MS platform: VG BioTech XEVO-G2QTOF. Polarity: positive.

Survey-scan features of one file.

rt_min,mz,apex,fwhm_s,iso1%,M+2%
0.76,538.887,4.8e2,3,-,-
0.76,213.915,4.6e2,3,-,-
0.76,898.840,4.4e2,0,-,-
0.76,288.957,7.8e2,2,-,-
0.76,500.903,5.5e2,3,-,-
0.76,926.834,5.5e2,2,57,-
0.76,309.975,5.0e2,3,-,-
0.76,842.848,4.6e2,1,-,-
0.76,425.960,4.2e2,1,-,-
0.76,871.846,4.2e2,1,-,-
0.76,740.863,3.9e2,2,96,-
0.76,266.018,3.7e2,1,-,-
0.76,1097.787,3.7e2,1,-,-
0.76,471.904,3.6e2,2,49,-
0.76,470.914,7.4e2,1,-,-
0.76,726.866,7.1e2,3,-,-
0.76,453.899,6.9e2,2,-,-
0.76,316.950,6.2e2,4,-,-
0.76,725.869,5.6e2,3,-,-
0.76,606.867,4.4e2,3,-,-
0.76,724.865,4.0e2,1,-,-
0.76,872.834,3.9e2,2,-,-
0.76,798.364,3.7e2,3,-,-
0.76,982.823,3.5e2,2,-,-
0.76,625.885,3.5e2,2,-,-
0.76,925.325,3.4e2,2,-,-
0.77,614.884,9.1e2,3,-,-
0.77,107.000,9.1e2,4,-,-
0.77,243.996,8.9e2,1,-,-
0.77,868.837,8.0e2,3,-,-
0.77,698.864,6.1e2,1,-,-
0.77,469.918,5.2e2,1,-,-
0.77,752.866,5.0e2,1,-,-
0.77,140.961,4.8e2,3,-,-
0.77,584.393,3.9e2,2,-,-
0.77,855.837,3.9e2,3,-,-
0.77,841.344,3.5e2,3,138,-
0.77,613.899,8.9e2,2,-,-
0.77,696.874,7.0e2,3,-,-
0.77,840.858,5.8e2,1,-,-
0.77,697.867,5.6e2,2,-,-
0.77,231.925,4.8e2,3,-,-
0.77,186.958,4.6e2,1,-,-
0.77,69.983,4.5e2,2,-,-
0.77,955.828,3.9e2,1,-,-
0.77,912.820,3.7e2,1,-,-
0.77,84.011,3.5e2,4,-,-
0.77,94.546,3.4e2,1,-,-
0.77,586.895,6.6e2,2,-,-
0.77,753.867,5.8e2,1,-,-
0.77,528.892,5.7e2,1,-,-
0.77,74.032,5.6e2,3,-,-
0.77,425.952,5.6e2,3,-,-
0.77,583.390,4.6e2,2,-,-
0.77,272.940,4.4e2,2,-,-
0.77,160.995,4.1e2,2,-,-
0.77,387.919,3.4e2,2,-,-
0.77,870.317,3.3e2,1,-,-
0.77,469.910,6.1e2,4,-,-
0.77,756.868,4.9e2,3,50,-
0.77,927.831,4.1e2,2,-,-
0.77,536.897,4.5e2,1,-,-
0.77,284.925,3.8e2,2,-,-
0.77,813.350,3.7e2,1,74,-
0.77,400.942,3.5e2,1,-,-
0.77,141.958,3.4e2,1,-,-
0.78,398.904,7.5e2,2,-,-
0.78,869.834,5.6e2,1,-,-
0.78,414.916,5.5e2,3,-,-
0.78,414.875,4.4e2,3,-,-
0.78,867.840,4.3e2,3,-,-
0.78,728.862,3.8e2,3,-,-
0.78,899.822,3.7e2,1,-,-
0.78,540.884,6.2e2,1,-,-
0.78,614.893,5.8e2,1,-,-
0.78,160.992,4.9e2,3,-,-
0.78,655.864,4.9e2,1,-,-
0.78,654.858,4.6e2,1,-,-
0.78,356.930,9.5e2,1,-,-
0.78,239.969,6.4e2,1,-,-
0.78,84.959,6.1e2,2,-,-
0.78,528.898,5.5e2,1,-,-
0.78,628.864,4.4e2,1,-,-
0.78,387.931,3.7e2,1,-,-
0.78,287.961,6.9e2,1,-,-
0.78,426.900,5.4e2,2,-,-
0.78,536.888,4.5e2,1,-,-
0.78,423.955,4.5e2,1,-,-
0.78,541.888,4.3e2,1,-,-
0.78,100.023,4.0e2,1,-,-
0.78,656.872,3.9e2,1,-,-
0.78,400.902,3.8e2,1,-,-
0.78,130.965,3.4e2,2,-,-
0.78,400.906,6.1e2,1,-,-
0.78,399.906,4.8e2,1,-,-
0.78,655.881,4.6e2,1,-,-
0.78,227.991,3.6e2,1,-,-
0.78,142.097,3.4e2,1,-,-
0.78,314.920,3.3e2,1,-,-
0.79,312.921,7.2e2,1,-,-
